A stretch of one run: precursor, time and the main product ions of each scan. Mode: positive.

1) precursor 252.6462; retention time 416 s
136.931   999; 118.921   310; 154.940   248; 174.945   178; 172.956   152
102.926   148; 216.924   100; 210.956   99; 212.986   96; 190.965   94
234.939   89; 195.984   88; 211.952   85; 154.965   80; 181.922   80
249.996   80; 147.830   79; 192.955   77; 198.982   73; 211.975   69
194.907   67; 120.935   65; 176.956   65; 152.950   64; 138.937   63
236.930   63; 146.957   62; 140.928   61; 146.975   59; 179.981   59
191.940   59; 228.945   59; 183.909   58; 162.944   57; 196.935   56
216.976   56

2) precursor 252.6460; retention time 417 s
136.932   999; 154.942   345; 118.922   326; 117.999   312; 175.957   303
239.942   292; 192.950   267; 153.946   209; 203.942   209; 130.048   206
136.967   198; 213.967   195; 162.081   181; 121.100   178; 181.901   178
174.947   175; 110.973   173; 151.918   173; 228.972   167; 194.907   164
232.057   164; 234.933   161; 172.910   159; 190.966   159; 216.935   159
164.934   153; 243.973   153; 182.092   147; 176.965   139; 197.025   139
200.036   136; 194.971   134; 211.972   134; 185.925   131; 162.941   128
172.947   125

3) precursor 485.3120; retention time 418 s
445.268   999; 195.003   119; 427.262   118; 145.995   106; 482.420   78
150.130   68; 176.991   67; 415.182   67; 354.822   66; 443.751   66
304.960   63; 485.305   59; 374.872   58; 446.268   57; 420.340   56
464.266   55; 312.330   53; 392.697   52; 430.871   52; 383.168   51
423.700   51; 290.921   50; 442.235   49; 396.250   48; 399.259   48
313.897   47; 461.247   47; 107.970   46; 365.311   46; 465.154   46
448.691   45; 455.725   45; 294.305   44; 382.436   44; 175.026   42
352.035   42

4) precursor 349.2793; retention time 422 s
179.143   999; 123.080   220; 180.149   124; 109.064   94; 135.078   87
181.155   69; 193.160   68; 283.159   68; 146.109   67; 293.217   64
203.175   61; 110.069   59; 163.116   59; 109.104   58; 121.095   58
137.094   58; 161.096   58; 124.086   56; 177.127   56; 293.141   55
183.118   54; 194.121   53; 271.703   53; 131.088   50; 95.085   49
119.082   49; 205.160   49; 247.190   48; 253.878   48; 282.901   47
331.245   47; 177.037   46; 136.125   45; 222.887   45; 226.892   45
261.047   45

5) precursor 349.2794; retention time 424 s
123.081   999; 179.143   639; 293.210   475; 121.101   102; 180.148   100
233.192   87; 331.264   87; 294.213   75; 213.063   72; 109.066   71
123.120   69; 95.090   68; 202.980   65; 133.103   64; 174.138   63
280.900   63; 181.981   61; 135.117   60; 251.190   56; 119.086   55
256.855   55; 139.113   54; 111.083   53; 147.118   53; 107.092   52
156.149   52; 239.169   52; 267.170   52; 96.089   50; 115.080   50
122.046   50; 143.144   50; 131.085   49; 179.213   49; 194.152   49
266.945   49

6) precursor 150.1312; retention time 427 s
135.104   999; 134.097   374; 120.082   220; 150.128   168; 136.107   150
108.083   41; 106.066   35; 122.100   32; 117.062   32; 121.082   29
118.061   21; 100.114   21

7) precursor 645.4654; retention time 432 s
645.464   999; 104.110   500; 273.202   322; 371.248   267; 385.173   262
522.768   241; 492.107   237; 561.728   237; 158.962   233; 486.841   233
132.101   229; 576.789   220; 523.683   212; 350.196   207; 386.886   207
558.746   203; 294.944   199; 464.772   199; 500.816   199; 366.040   195
451.305   195; 507.219   186; 105.111   178; 315.168   178; 461.808   174
470.112   169; 619.107   169; 583.832   165; 600.828   165; 510.716   161
343.230   157; 350.163   157; 394.881   152; 448.818   152; 535.099   152
501.846   140

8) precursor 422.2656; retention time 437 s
403.280   999; 221.117   620; 131.083   587; 367.211   571; 404.284   450
288.914   412; 360.842   351; 404.870   351; 177.150   346; 183.119   346
233.002   340; 117.078   324; 405.262   318; 279.123   307; 368.204   307
403.330   307; 119.081   302; 166.081   296; 181.086   296; 222.125   296
309.188   296; 371.889   291; 109.103   285; 157.098   280; 145.101   274
174.130   274; 175.087   274; 420.271   269; 188.152   263; 420.196   263
189.130   258; 161.090   252; 219.078   252; 377.370   252; 385.273   252
121.111   247

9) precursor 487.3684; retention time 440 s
367.193   999; 487.362   691; 368.202   388; 385.203   167; 403.288   167
269.890   151; 369.207   149; 312.968   121; 189.037   118; 154.124   107
338.875   107; 226.950   99; 353.216   99; 240.032   94; 403.257   94
234.938   90; 368.810   88; 387.011   88; 209.105   86; 471.310   86
97.967   83; 440.233   81; 447.849   81; 237.078   79; 274.889   79
415.138   79; 331.924   77; 149.132   75; 371.187   75; 417.200   73
145.015   72; 419.863   72; 330.928   70; 388.807   70; 404.274   68
238.889   66

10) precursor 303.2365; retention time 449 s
133.102   999; 119.084   868; 107.087   446; 157.102   443; 121.103   437
147.118   403; 145.102   400; 95.087   394; 105.072   362; 91.052   342
109.102   342; 161.132   340; 131.089   323; 189.161   301; 175.113   260
93.070   254; 172.122   254; 219.143   233; 135.118   230; 118.076   222
132.089   217; 183.120   217; 143.089   215; 93.091   209; 129.067   207
175.152   200; 130.077   198; 190.169   187; 135.083   183; 170.106   183
141.073   172; 117.064   168; 96.089   157; 234.938   155; 119.022   144
136.127   140

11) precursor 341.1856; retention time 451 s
133.103   999; 165.021   847; 205.056   714; 233.081   579; 183.033   537
119.019   508; 185.045   478; 166.030   470; 110.977   462; 184.042   458
131.019   436; 112.991   432; 119.086   428; 165.057   420; 251.096   416
147.046   399; 223.066   390; 151.006   378; 206.064   374; 211.064   353
171.034   344; 131.088   340; 252.105   327; 139.008   306; 159.052   302
283.096   302; 108.089   294; 135.017   290; 272.121   290; 149.130   285
193.052   281; 105.074   277; 193.089   277; 339.157   277; 122.105   273
187.091   273

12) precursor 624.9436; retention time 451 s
341.179   999; 325.201   247; 342.183   233; 343.188   216; 347.203   170
207.138   154; 289.193   150; 135.116   133; 180.104   133; 403.317   133
165.136   131; 161.133   129; 211.153   129; 337.184   125; 349.147   121
199.139   119; 121.098   117; 219.139   115; 321.956   115; 483.299   115
622.429   115; 261.176   111; 303.235   109; 287.156   105; 344.188   105
623.333   105; 149.135   103; 163.111   103; 181.123   103; 559.070   103
95.087   99; 460.295   97; 167.103   95; 346.178   95; 533.075   95
523.305   91

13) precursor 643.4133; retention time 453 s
341.175   999; 171.125   257; 288.182   257; 360.207   253; 203.068   233
282.100   221; 576.288   221; 104.106   217; 208.125   217; 495.291   217
534.174   217; 593.320   217; 431.214   213; 343.184   209; 431.128   209
199.145   205; 232.953   205; 503.135   205; 635.752   205; 302.187   201
304.919   201; 247.176   197; 315.204   197; 355.107   197; 367.187   197
185.101   194; 315.179   194; 381.297   194; 159.078   190; 263.178   190
390.858   186; 575.299   186; 592.268   186; 125.060   182; 199.114   182
263.145   182

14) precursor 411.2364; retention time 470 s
367.194   999; 317.186   182; 368.185   167; 107.083   151; 135.011   149
258.921   145; 147.117   142; 289.139   140; 136.065   134; 133.105   131
137.065   120; 160.114   120; 165.024   120; 394.304   118; 218.922   116
289.109   111; 275.094   105; 313.204   105; 333.147   105; 343.142   105
184.074   102; 281.181   102; 283.127   102; 370.168   102; 352.880   98
144.927   96; 366.871   91; 369.209   89; 284.122   87; 312.243   85
351.207   85; 152.012   82; 237.075   82; 251.093   80; 376.860   80
368.882   78

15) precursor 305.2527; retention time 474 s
147.116   999; 135.118   988; 119.086   811; 121.101   760; 107.086   660
149.134   636; 105.071   628; 131.086   599; 133.102   543; 163.149   488
117.071   469; 91.056   461; 132.092   366; 171.121   344; 136.118   326
161.097   326; 149.097   323; 145.100   321; 147.084   313; 162.137   297
134.103   294; 148.121   268; 179.102   268; 118.073   265; 143.083   265
157.097   254; 167.106   236; 200.146   223; 161.131   207; 193.133   193
208.013   193; 93.070   191; 176.158   188; 127.078   185; 109.099   183
130.078   180

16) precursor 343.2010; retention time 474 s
165.025   999; 209.047   944; 193.054   936; 211.065   936; 137.028   856
98.974   833; 183.039   817; 110.975   761; 171.029   761; 119.089   722
147.056   602; 184.044   595; 107.085   555; 97.967   547; 269.148   547
153.098   515; 229.126   515; 189.088   500; 149.096   468; 128.989   460
151.039   460; 194.022   460; 211.987   460; 167.039   452; 189.045   452
246.147   452; 140.071   444; 168.051   444; 176.155   444; 187.015   444
263.097   444; 145.010   436; 161.097   436; 105.006   428; 153.026   428
173.028   420

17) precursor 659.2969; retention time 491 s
659.291   999; 115.069   105; 169.098   104; 173.136   95; 264.186   95
158.103   93; 586.726   93; 438.840   86; 277.187   84; 332.915   75
365.176   75; 476.825   75; 181.126   74; 151.081   72; 513.216   70
221.139   68; 343.212   67; 656.370   67; 614.812   65; 381.262   63
384.272   63; 655.539   61; 601.394   58; 347.213   56; 439.991   56
544.797   56; 482.360   54; 618.696   54; 352.928   53; 301.070   51
641.214   49; 576.732   47; 409.815   44; 576.231   39; 416.855   35
454.872   32

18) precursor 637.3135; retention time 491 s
581.238   999; 582.244   496; 525.175   472; 583.248   243; 226.947   211
393.085   211; 449.153   177; 601.341   159; 120.967   154; 147.122   151
320.890   151; 418.889   149; 635.336   149; 336.976   146; 129.992   141
398.790   141; 526.171   141; 227.950   138; 394.069   136; 525.056   130
362.091   128; 363.228   128; 469.126   128; 337.032   125; 463.375   125
496.790   125; 346.227   123; 385.916   120; 459.783   120; 581.320   117
574.393   115; 352.237   112; 309.191   104; 546.456   102; 313.130   99
484.811   99

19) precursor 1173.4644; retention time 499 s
587.228   999; 588.232   416; 589.235   108; 589.343   68; 590.222   68
886.392   67; 587.325   63; 788.573   63; 216.069   61; 963.715   55
578.493   51; 973.445   50; 588.053   46; 589.072   46; 590.255   45
1095.459   45; 586.973   44; 1034.864   43; 527.613   42; 556.229   42
1087.030   42; 590.372   40; 591.683   39; 579.748   38; 1042.779   38
1085.830   38; 439.003   36; 587.923   36; 856.559   34; 903.126   33
635.357   32; 587.465   31; 597.482   30; 590.730   27; 591.255   26
1061.668   25

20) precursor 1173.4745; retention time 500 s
587.229   999; 588.235   443; 589.242   122; 590.262   43; 965.829   40
425.285   31; 1160.095   28; 599.586   25; 853.714   22; 1171.845   22
429.288   22; 587.383   22; 1044.882   22

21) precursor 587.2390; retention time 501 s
587.233   999; 543.232   163; 527.212   107; 511.212   99; 484.228   97
544.254   72; 482.219   67; 455.098   52; 545.239   48; 273.871   47
483.210   45; 544.196   44; 515.263   41; 364.105   41; 483.034   41
518.180   41; 233.987   40; 362.865   38; 140.064   38; 500.220   38
158.960   37; 512.220   37; 353.153   36; 380.117   36; 135.004   35
203.168   35; 541.232   35; 302.225   34; 467.223   34; 522.943   34
226.955   33; 310.204   33; 545.281   33; 513.219   33; 300.884   32
390.870   32

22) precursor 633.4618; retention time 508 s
359.255   999; 226.951   677; 145.103   639; 331.227   633; 285.218   584
133.101   581; 161.132   490; 215.140   466; 185.133   438; 201.161   426
332.225   412; 267.201   389; 117.066   374; 129.055   369; 147.115   351
149.098   348; 173.136   345; 229.195   331; 171.086   317; 225.166   308
189.119   302; 159.116   291; 103.040   282; 131.088   282; 212.149   276
295.195   276; 265.184   271; 163.111   268; 361.260   268; 105.067   256
183.106   248; 119.087   245; 203.137   242; 121.101   239; 303.225   239
135.117   236

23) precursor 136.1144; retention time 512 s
121.090   999; 120.081   522; 106.066   296; 122.090   286; 136.112   178
103.059   160; 104.049   150; 117.003   142; 134.099   131; 133.103   110
94.063   97; 119.066   84; 122.996   63; 106.136   47

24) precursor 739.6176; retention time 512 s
381.297   999; 382.301   190; 184.076   140; 383.310   125; 311.014   99
598.748   88; 338.953   86; 396.993   73; 632.331   73; 352.884   67
291.147   63; 270.984   62; 197.188   59; 262.930   58; 554.475   58
384.191   55; 591.848   55; 330.903   54; 337.101   54; 369.013   54
384.322   54; 381.392   53; 628.693   52; 558.484   49; 158.965   48
226.951   48; 536.856   44; 384.917   43; 367.951   40; 466.887   40
542.891   40; 555.793   40; 444.877   39; 513.768   38; 737.511   38
332.985   36

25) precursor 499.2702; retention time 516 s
341.175   999; 226.951   590; 348.146   417; 361.157   409; 333.239   365
315.166   338; 342.181   288; 158.967   200; 109.103   188; 370.164   183
361.658   177; 359.190   169; 343.183   165; 357.169   158; 321.046   140
346.186   140; 183.054   138; 191.033   133; 107.050   127; 391.274   127
418.734   127; 201.014   123; 267.119   123; 145.046   119; 199.151   119
357.660   117; 117.074   115; 287.183   115; 457.131   115; 91.057   113
121.102   113; 321.214   113; 201.083   111; 213.017   111; 345.184   111
119.083   110

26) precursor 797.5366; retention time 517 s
184.072   999; 333.243   387; 334.245   200; 359.255   186; 175.146   179
173.135   150; 285.225   150; 495.300   134; 159.118   122; 175.109   122
283.202   110; 243.205   109; 149.133   106; 161.135   104; 209.140   104
259.222   95; 403.241   95; 185.088   94; 203.173   94; 146.104   92
221.195   91; 107.083   90; 743.417   90; 143.052   88; 247.144   88
124.996   87; 131.083   87; 253.191   85; 461.325   85; 337.220   84
455.279   84; 157.083   82; 543.784   82; 570.259   82; 135.075   81
173.057   81

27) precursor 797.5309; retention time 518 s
184.073   999; 333.240   798; 334.252   141; 794.588   123; 161.131   120
618.468   114; 318.925   105; 158.970   99; 630.234   96; 173.134   93
349.217   87; 388.857   87; 585.781   87; 185.074   86; 248.159   86
576.397   86; 122.105   85; 377.269   85; 131.062   83; 247.172   83
462.809   83; 157.103   82; 313.172   82; 176.155   80; 133.098   79
147.121   79; 161.102   79; 592.829   79; 259.207   77; 373.887   77
726.766   77; 227.136   76; 237.160   76; 459.288   76; 460.265   76
239.098   74

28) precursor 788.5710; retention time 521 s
729.477   999; 184.077   383; 730.489   330; 583.518   315; 731.482   282
605.507   212; 226.941   199; 584.516   184; 606.505   177; 411.178   174
430.913   169; 385.238   164; 574.956   154; 732.492   136; 146.987   129
378.919   129; 535.855   129; 379.915   126; 731.690   126; 220.864   114
576.770   108; 647.756   108; 528.893   106; 585.536   106; 242.920   103
400.218   103; 465.210   103; 652.781   103; 185.085   101; 386.898   101
362.925   98; 650.779   98; 655.331   98; 730.737   96; 379.857   93
216.918   91

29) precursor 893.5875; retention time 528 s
893.577   999; 889.599   193; 779.730   188; 643.105   143; 696.848   141
514.858   130; 158.966   128; 664.825   120; 823.559   117; 381.301   115
486.249   115; 593.213   115; 437.182   112; 484.920   112; 485.269   110
842.867   110; 709.090   107; 418.877   104; 249.151   102; 729.511   102
752.191   99; 226.951   97; 828.518   94; 889.528   94; 642.827   91
752.830   89; 795.721   89; 483.878   86; 670.709   78; 788.553   76
620.802   73; 763.488   73; 834.544   73; 534.864   70; 835.608   70
698.735   68

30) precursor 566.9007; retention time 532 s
226.953   999; 362.923   297; 166.094   201; 430.931   188; 294.939   174
260.222   171; 565.357   171; 442.307   152; 283.190   147; 500.198   147
532.373   144; 158.168   133; 388.885   131; 508.282   131; 364.880   122
227.965   117; 340.919   117; 211.096   114; 184.077   112; 437.861   112
477.860   112; 431.843   109; 325.157   106; 243.113   103; 448.350   103
498.886   103; 541.342   103; 158.955   98; 381.324   98; 295.954   87
366.859   87; 183.122   82

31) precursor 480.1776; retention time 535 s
439.142   999; 441.140   676; 301.196   428; 228.878   285; 218.888   279
440.143   276; 442.151   227; 220.887   178; 303.190   152; 442.137   149
230.884   144; 472.837   116; 220.907   111; 312.997   101; 443.148   100
357.052   95; 151.967   94; 186.898   94; 218.106   90; 212.847   89
302.197   89; 215.081   86; 261.129   86; 219.894   82; 305.196   82
228.884   79; 407.142   79; 274.951   78; 287.182   78; 302.971   76
355.026   76; 194.899   75; 216.097   75; 229.885   75; 341.016   75
200.881   73

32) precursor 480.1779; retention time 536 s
439.147   999; 301.193   162; 441.144   141; 218.891   126; 303.197   121
440.152   91; 339.872   84; 371.801   80; 243.132   77; 302.196   77
439.040   77; 259.152   76; 230.886   71; 342.030   71; 478.352   71
331.037   68; 205.076   62; 437.112   62; 404.194   61; 411.122   61
277.141   60; 432.866   60; 202.855   58; 215.093   58; 301.064   57
140.963   56; 259.144   54; 334.122   54; 397.112   54; 407.876   54
408.805   53; 202.876   52; 207.073   50; 220.887   50; 367.237   50
439.783   50

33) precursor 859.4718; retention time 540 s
791.475   999; 792.477   512; 793.472   280; 788.585   192; 557.264   167
791.593   132; 517.253   123; 729.498   121; 470.349   114; 439.247   111
591.294   109; 397.880   107; 543.806   100; 730.466   100; 277.074   97
657.123   97; 682.749   97; 558.285   95; 789.552   95; 798.287   93
790.510   90; 796.399   90; 632.768   88; 796.472   88; 515.259   86
583.773   86; 355.230   81; 556.226   81; 730.491   81; 792.556   81
636.534   79; 689.537   76; 729.423   76; 729.460   76; 311.922   74
790.568   74

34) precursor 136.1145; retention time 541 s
121.090   999; 120.082   732; 134.097   391; 136.112   389; 106.067   357
122.087   262; 93.072   198; 92.055   159; 134.124   145; 109.078   140
119.072   140; 118.069   137; 117.059   132; 108.082   116; 107.072   100

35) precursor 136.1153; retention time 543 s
121.090   999; 136.112   453; 106.066   256; 119.070   195; 120.079   194
134.098   191; 103.059   108; 93.069   97; 122.094   97; 92.048   94
107.075   86; 118.067   78; 108.072   77; 121.118   75; 105.056   66
107.044   45; 119.971   41; 91.055   30

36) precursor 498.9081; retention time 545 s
226.952   999; 227.945   219; 362.929   189; 158.966   165; 316.008   160
294.929   134; 265.966   125; 267.979   125; 300.899   111; 425.823   111
413.219   108; 390.843   106; 496.352   106; 191.156   94; 343.858   87
496.312   87; 451.835   80; 394.823   71; 483.310   66; 461.237   64
329.230   59; 467.292   59; 296.770   47; 368.876   38

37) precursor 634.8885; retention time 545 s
226.951   999; 362.923   289; 158.968   267; 430.935   248; 228.960   214
200.953   202; 298.906   195; 453.328   171; 294.939   164; 262.930   158
454.343   158; 545.798   152; 227.957   149; 90.978   146; 181.089   146
238.939   146; 550.803   140; 295.192   136; 389.283   133; 227.990   127
633.151   127; 204.068   124; 249.124   124; 306.155   121; 321.858   112
482.812   109; 428.826   102; 547.477   99; 363.931   93; 631.321   87
363.218   62

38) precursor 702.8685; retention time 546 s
226.953   999; 294.943   466; 347.176   434; 362.922   413; 158.963   403
124.941   340; 363.948   330; 432.812   319; 669.458   319; 106.906   282
184.069   272; 371.157   272; 459.038   267; 327.088   246; 455.276   246
518.868   246; 296.996   241; 287.957   230; 308.905   230; 641.482   230
430.918   225; 311.011   220; 329.211   220; 471.106   220; 699.653   220
546.816   214; 186.994   199; 564.114   199; 185.994   194; 428.879   194
298.917   188; 424.489   188; 643.167   188; 444.311   183; 501.223   183
637.486   183

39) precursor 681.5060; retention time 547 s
540.476   999; 638.454   675; 681.500   573; 541.481   493; 164.009   467
639.435   324; 120.968   254; 270.988   249; 640.470   194; 558.526   186
678.562   172; 146.007   152; 361.021   140; 450.507   140; 560.810   140
621.443   140; 542.453   138; 406.936   135; 542.513   131; 330.241   126
455.335   126; 523.762   123; 559.521   123; 519.467   121; 679.543   119
500.473   116; 500.499   111; 679.477   109; 474.972   106; 477.891   104
518.511   99; 620.411   99; 200.961   97; 396.311   97; 499.011   97
558.470   97

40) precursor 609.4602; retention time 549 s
200.954   999; 226.942   227; 333.244   183; 335.256   145; 404.180   143
265.953   141; 575.350   141; 240.175   136; 609.459   136; 263.165   134
459.380   127; 511.871   127; 252.870   124; 265.178   124; 294.915   124
259.205   122; 306.908   122; 606.886   122; 205.205   117; 99.078   115
177.166   115; 239.160   113; 241.194   113; 131.090   110; 163.151   110
205.094   110; 164.159   108; 360.855   108; 213.169   106; 353.293   103
184.888   101; 268.948   101; 357.115   101; 301.220   98; 419.307   98
607.366   98

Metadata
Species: Acropora yongei
Acquired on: maXis
Material: coral tissue extract
Method: C18 UPLC, positive ESI, maXis Q-TOF
Extract: 70% methanol
Study: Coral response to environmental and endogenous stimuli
